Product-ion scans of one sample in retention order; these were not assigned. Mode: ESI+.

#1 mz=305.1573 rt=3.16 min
115.0364 : 125, 137.1329 : 90, 152.9417 : 96, 167.0130 : 98, 168.9789 : 86, 170.9615 : 123, 175.1559 : 65, 177.0129 : 151, 204.0248 : 84, 206.8884 : 141, 212.9827 : 76, 221.0941 : 115, 235.1650 : 127, 235.9521 : 141, 262.1501 : 76, 265.9584 : 98, 266.1530 : 100, 305.1563 : 1000.

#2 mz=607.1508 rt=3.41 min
146.0696 : 56, 194.2413 : 40, 208.0107 : 55, 279.0870 : 62, 301.0725 : 1000, 302.0745 : 224, 303.0692 : 115, 307.0873 : 81, 329.0659 : 96.

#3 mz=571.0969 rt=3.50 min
158.9937 : 40, 226.0239 : 56, 293.0119 : 267, 294.0163 : 52, 301.0729 : 1000, 302.0756 : 284, 303.0770 : 50, 311.0236 : 45.

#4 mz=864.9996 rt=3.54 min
271.0323 : 59, 351.9604 : 52, 457.9894 : 55, 481.9724 : 96, 519.9227 : 82, 531.0128 : 51, 592.9772 : 72, 593.9784 : 86, 594.9749 : 1000, 595.9780 : 237, 596.9761 : 308, 597.9786 : 99, 598.9601 : 51, 611.0029 : 52, 611.9882 : 56, 612.9888 : 321, 613.9889 : 75, 614.9807 : 114.

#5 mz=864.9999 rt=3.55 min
271.0305 : 75, 378.9848 : 72, 481.9657 : 111, 482.0721 : 70, 492.4053 : 58, 592.9827 : 166, 593.9810 : 253, 594.9774 : 1000, 595.0459 : 67, 595.9803 : 275, 596.0507 : 59, 596.9738 : 321, 597.9684 : 99, 612.9819 : 229, 613.0698 : 63, 613.9885 : 104, 614.9981 : 110, 632.9515 : 59.

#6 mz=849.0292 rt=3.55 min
116.0265 : 93, 156.0134 : 106, 271.0309 : 454, 293.0133 : 86, 295.0018 : 122, 301.0748 : 145, 308.9877 : 1000, 309.9940 : 178, 310.9869 : 115, 461.9974 : 189, 462.1489 : 86, 463.5131 : 93, 509.0631 : 89, 579.0044 : 108, 597.0106 : 497, 598.0129 : 122, 599.0132 : 122, 601.0274 : 128.

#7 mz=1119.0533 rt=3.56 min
273.0247 : 75, 293.0156 : 146, 308.9774 : 81, 360.2052 : 76, 579.0059 : 759, 579.0770 : 97, 580.0001 : 175, 581.0035 : 190, 597.0135 : 1000, 597.5190 : 78, 598.0140 : 253, 598.0844 : 82, 599.0179 : 123, 601.0054 : 75, 607.0269 : 85, 682.9108 : 91, 849.0296 : 324, 850.0334 : 115.

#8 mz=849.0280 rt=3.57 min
98.1173 : 162, 156.0158 : 182, 271.0296 : 403, 273.0364 : 166, 293.0103 : 462, 301.0700 : 296, 308.9866 : 1000, 309.9810 : 203, 310.9832 : 301, 311.1373 : 146, 312.9879 : 205, 314.9935 : 248, 344.9772 : 166, 578.9955 : 282, 581.0025 : 207, 594.9711 : 155, 597.0193 : 194, 598.0134 : 169.

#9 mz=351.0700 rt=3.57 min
133.0184 : 85, 135.0482 : 110, 154.9419 : 97, 156.0129 : 85, 158.0678 : 87, 172.0855 : 115, 173.0935 : 1000, 173.1247 : 110, 174.0973 : 87, 174.1262 : 85, 205.0875 : 229, 224.9268 : 87, 228.9063 : 90, 272.0421 : 92, 280.1341 : 89, 293.0149 : 94, 311.0216 : 94, 351.0681 : 285.

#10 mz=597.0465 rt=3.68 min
116.0277 : 156, 120.0413 : 91, 148.0474 : 141, 184.0042 : 372, 185.0047 : 103, 186.0024 : 91, 286.9015 : 98, 298.9582 : 86, 299.0264 : 1000, 300.0279 : 146, 301.0202 : 98, 301.0729 : 182, 321.0155 : 149, 369.9584 : 88, 395.9359 : 95, 454.9760 : 91, 511.0381 : 103, 558.8787 : 91.

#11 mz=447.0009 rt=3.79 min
122.8948 : 108, 156.0107 : 1000, 258.1421 : 105, 282.1603 : 113, 284.9888 : 113, 285.0176 : 672, 285.0682 : 108, 287.0184 : 108, 312.9992 : 173, 313.9976 : 103, 322.9645 : 234, 324.9646 : 225, 340.9761 : 149, 358.9883 : 506, 359.9921 : 152, 360.9857 : 120, 377.0003 : 467, 378.9916 : 310.

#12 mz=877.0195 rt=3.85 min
156.0065 : 62, 285.0209 : 96, 287.0163 : 43, 307.0020 : 1000, 308.0067 : 122, 308.9998 : 408, 309.9969 : 129, 310.0235 : 52, 325.0098 : 45, 612.0146 : 49, 624.9745 : 41.

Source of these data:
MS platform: maXis
Run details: run type: pooled QC; method: C18 reverse phase, ESI positive, maXis impact HD
Data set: GF vs. SPF Mouse Duodenum
Keywords: duodenum, bile acid, mice
Repository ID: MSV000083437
